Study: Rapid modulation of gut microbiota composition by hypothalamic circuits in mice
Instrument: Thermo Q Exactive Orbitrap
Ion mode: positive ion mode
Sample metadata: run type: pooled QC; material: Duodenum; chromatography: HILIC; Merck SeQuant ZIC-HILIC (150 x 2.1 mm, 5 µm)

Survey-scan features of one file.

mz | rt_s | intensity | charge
533.3251 | 509 | 2.9e5 | -
132.0599 | 512 | 9.1e5 | -
209.0917 | 512 | 7.5e5 | -
67.0418 | 512 | 5.0e5 | -
288.1911 | 515 | 1.4e6 | -
74.0964 | 515 | 1.1e6 | -
92.0025 | 515 | 1.1e6 | -
385.2442 | 515 | 6.3e5 | -
104.1196 | 515 | 5.3e5 | -
429.2704 | 515 | 4.5e5 | -
530.2966 | 515 | 4.4e5 | -
104.1251 | 515 | 4.1e5 | -
104.1230 | 515 | 3.7e5 | -
500.3070 | 515 | 3.1e5 | -
70.0652 | 515 | 2.1e5 | -
205.1205 | 515 | 1.9e5 | -
82.0481 | 518 | 1.0e6 | -
182.9850 | 518 | 8.5e5 | -
146.9803 | 518 | 6.4e5 | -
88.0757 | 518 | 6.0e5 | -
112.0505 | 518 | 5.9e5 | -
360.1911 | 518 | 5.1e5 | -
360.2121 | 518 | 4.7e5 | -
320.1634 | 518 | 3.8e5 | -
83.0806 | 518 | 3.4e5 | -
326.2068 | 518 | 3.2e5 | -
131.1179 | 518 | 2.5e5 | -
115.0865 | 518 | 2.5e5 | -
144.1019 | 518 | 2.0e5 | -
569.3652 | 518 | 1.1e5 | -
344.2275 | 518 | 1.0e5 | -
813.6838 | 522 | 1.2e6 | -
300.1914 | 522 | 6.6e5 | -
553.2937 | 522 | 6.1e5 | -
126.0661 | 522 | 5.3e5 | -
88.1120 | 522 | 3.2e5 | -
787.6625 | 522 | 2.3e5 | -
168.0766 | 522 | 1.6e5 | -
197.0007 | 522 | 6.7e4 | -
132.1093 | 525 | 1.2e6 | -
731.6051 | 525 | 1.1e6 | 1
312.1911 | 525 | 9.1e5 | -
403.2544 | 525 | 8.5e5 | 1
302.1494 | 525 | 4.5e5 | -
132.1439 | 525 | 3.6e5 | -
141.1234 | 525 | 2.5e5 | -
432.2793 | 525 | 8.3e4 | -
161.0918 | 528 | 1.5e6 | -
701.5584 | 528 | 1.5e6 | -
173.1284 | 528 | 7.6e5 | -
345.2128 | 528 | 7.3e5 | -
150.0773 | 528 | 6.4e5 | -
132.1107 | 528 | 5.8e5 | -
442.2658 | 528 | 5.4e5 | -
717.5891 | 528 | 4.8e5 | -
235.1107 | 528 | 4.1e5 | -
415.2548 | 528 | 4.0e5 | -
184.0643 | 528 | 2.4e5 | -
83.0395 | 528 | 2.4e5 | -
132.0773 | 528 | 1.3e5 | -
142.1227 | 528 | 1.3e5 | -
371.2284 | 528 | 1.3e5 | -
130.5332 | 528 | 9.0e4 | -
130.1086 | 532 | 8.4e5 | -
359.2282 | 532 | 7.5e5 | 1
60.0810 | 532 | 7.0e5 | -
383.2284 | 532 | 5.2e5 | -
147.1146 | 532 | 3.3e5 | -
560.3075 | 532 | 3.0e5 | -
124.0586 | 532 | 2.4e5 | -
350.1739 | 532 | 2.3e5 | -
431.2496 | 532 | 2.0e5 | -
246.1332 | 532 | 2.0e5 | -
83.0660 | 532 | 1.4e5 | -
74.0233 | 532 | 1.0e5 | -
180.1016 | 532 | 8.4e4 | -
212.1491 | 532 | 6.0e4 | -
107.0603 | 532 | 5.5e4 | -
141.1134 | 535 | 1.0e6 | -
480.3445 | 535 | 1.0e6 | -
83.0576 | 535 | 6.9e5 | -
114.0913 | 535 | 6.6e5 | -
79.0291 | 535 | 5.5e5 | -
105.0422 | 535 | 4.6e5 | -
184.0722 | 535 | 4.5e5 | -
132.1382 | 535 | 3.0e5 | -
391.2001 | 535 | 2.5e5 | -
102.0662 | 535 | 2.4e5 | -
359.1033 | 535 | 2.4e5 | -
186.1124 | 535 | 1.9e5 | -
306.1478 | 535 | 1.4e5 | -
69.0448 | 535 | 1.4e5 | -
474.2919 | 535 | 1.3e5 | -
223.1075 | 538 | 1.2e6 | -
274.1758 | 538 | 7.2e5 | 1
176.1280 | 538 | 6.8e5 | -
417.2340 | 538 | 3.9e5 | -
114.0550 | 538 | 3.6e5 | -
352.1863 | 538 | 1.6e5 | -
83.0536 | 538 | 1.0e5 | -
166.0804 | 538 | 9.8e4 | -
171.1127 | 541 | 3.4e5 | -
171.1492 | 541 | 2.5e5 | -
134.1175 | 541 | 2.4e5 | -
659.3385 | 541 | 1.9e5 | -
630.3081 | 545 | 5.6e5 | -
113.0708 | 545 | 3.5e5 | -
433.2656 | 545 | 2.6e5 | -
616.2843 | 545 | 1.4e5 | -
106.0525 | 545 | 1.0e5 | -
822.4008 | 545 | 1.0e5 | -
423.2233 | 545 | 9.3e4 | -
181.0720 | 545 | 5.8e4 | -
518.3235 | 548 | 1.4e6 | 1
158.0678 | 548 | 1.1e6 | -
155.0686 | 548 | 9.5e5 | -
104.0528 | 548 | 8.8e5 | -
229.1544 | 548 | 7.2e5 | -
151.0580 | 548 | 6.2e5 | -
267.1335 | 548 | 6.1e5 | -
154.0973 | 548 | 5.4e5 | -
102.0549 | 548 | 5.0e5 | -
147.0764 | 548 | 2.9e5 | -
143.0814 | 548 | 1.3e5 | -
153.0658 | 548 | 8.3e4 | -
101.0709 | 548 | 7.5e4 | -
171.0763 | 548 | 5.6e4 | -
172.0966 | 551 | 1.4e6 | -
126.0913 | 551 | 1.3e6 | -
84.0807 | 551 | 1.2e6 | -
145.1335 | 551 | 1.0e6 | -
286.1757 | 551 | 3.8e5 | -
168.0653 | 551 | 2.5e5 | -
297.1441 | 551 | 2.5e5 | -
486.2912 | 551 | 2.4e5 | -
187.1076 | 551 | 2.0e5 | -
166.0723 | 551 | 7.4e4 | -
489.2715 | 551 | 7.0e4 | -
409.3137 | 551 | 5.7e4 | -
109.0716 | 551 | 5.4e4 | -
111.0917 | 551 | 5.0e4 | -
151.0864 | 551 | 4.9e4 | -
179.0404 | 554 | 1.0e6 | -
120.0979 | 554 | 7.2e5 | -
120.1069 | 554 | 6.8e5 | -
709.0727 | 554 | 3.6e5 | -
338.0498 | 554 | 3.2e5 | -
181.0375 | 554 | 2.9e5 | -
340.0468 | 554 | 2.2e5 | -
300.1990 | 554 | 2.1e5 | -
331.1970 | 554 | 1.8e5 | -
336.0526 | 554 | 1.6e5 | -
285.0467 | 554 | 1.5e5 | -
194.0480 | 554 | 1.4e5 | -
140.0817 | 554 | 1.3e5 | -
105.0901 | 554 | 1.1e5 | -
283.0497 | 554 | 1.1e5 | -
287.0436 | 554 | 1.0e5 | -
184.9330 | 554 | 8.2e4 | -
324.2893 | 554 | 5.7e4 | -
186.9299 | 554 | 4.9e4 | -
177.0434 | 558 | 1.1e6 | -
713.0665 | 558 | 9.2e5 | -
711.0695 | 558 | 8.9e5 | -
715.0634 | 558 | 7.5e5 | -
161.0920 | 558 | 4.8e5 | -
60.0811 | 558 | 4.5e5 | -
717.0607 | 558 | 4.2e5 | -
88.0636 | 558 | 2.8e5 | -
144.0655 | 558 | 2.8e5 | -
71.0371 | 558 | 2.0e5 | -
352.1862 | 558 | 1.3e5 | -
180.0872 | 558 | 1.0e5 | -
84.0661 | 558 | 8.2e4 | -
95.0635 | 558 | 7.4e4 | -
176.1644 | 561 | 5.6e5 | -
318.2019 | 564 | 9.6e5 | -
217.1546 | 564 | 8.9e5 | -
281.1493 | 564 | 2.5e5 | -
318.1479 | 564 | 2.2e5 | -
401.2389 | 564 | 1.4e5 | -
363.1688 | 564 | 1.0e5 | -
172.9563 | 564 | 8.0e4 | -
344.1638 | 564 | 8.0e4 | -
114.0914 | 568 | 1.5e6 | 1
261.1442 | 568 | 1.4e6 | 1
167.0485 | 568 | 1.2e6 | -
434.2064 | 568 | 6.9e5 | -
202.1185 | 568 | 6.6e5 | 1
304.1863 | 568 | 5.9e5 | 1
128.0818 | 568 | 4.6e5 | -
477.2817 | 568 | 4.5e5 | -
88.0393 | 568 | 3.5e5 | -
446.2607 | 568 | 2.8e5 | -
86.0600 | 568 | 2.6e5 | -
130.1087 | 568 | 2.2e5 | -
132.0967 | 568 | 1.7e5 | -
108.0574 | 568 | 1.3e5 | -
186.1125 | 568 | 1.0e5 | -
442.2654 | 568 | 1.0e5 | -
